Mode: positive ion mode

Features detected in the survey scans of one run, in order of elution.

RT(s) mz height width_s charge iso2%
674 394.128 3.6e5 31 - -
674 239.225 3.2e5 113 - -
674 366.896 2.7e5 69 - -
674 308.887 2.4e5 41 - -
674 188.978 2.3e5 31 - -
674 461.363 2.2e5 22 - -
674 283.263 2.0e5 38 - -
674 237.170 1.9e5 31 - -
677 145.347 8.7e5 22 - -
677 217.003 7.2e5 47 - -
677 264.933 6.5e5 13 - -
677 201.976 5.7e5 19 - -
677 279.159 4.4e5 120 - -
677 172.977 4.2e5 44 - -
677 301.888 3.7e5 113 - -
677 241.884 3.5e5 44 - -
677 403.809 3.2e5 54 - -
677 225.996 3.1e5 19 - -
677 158.002 3.0e5 63 - -
677 286.906 3.0e5 31 - -
677 243.002 2.5e5 47 - -
677 252.189 2.4e5 13 - -
677 279.909 2.1e5 35 - -
680 223.988 9.7e5 35 - -
680 448.350 9.3e5 123 - -
680 113.992 8.0e5 35 - -
680 258.886 5.2e5 38 - -
680 187.960 4.0e5 19 - -
680 158.003 3.8e5 60 - -
680 234.943 3.6e5 35 - -
680 216.967 2.7e5 50 - -
680 173.030 2.1e5 50 - -
680 180.990 2.1e5 31 - -
683 254.949 9.9e5 22 - -
683 195.993 7.0e5 44 - -
683 433.331 6.8e5 31 - -
683 234.133 4.7e5 28 - -
683 271.151 4.0e5 22 - -
683 213.983 3.3e5 94 - -
683 466.249 3.1e5 38 - -
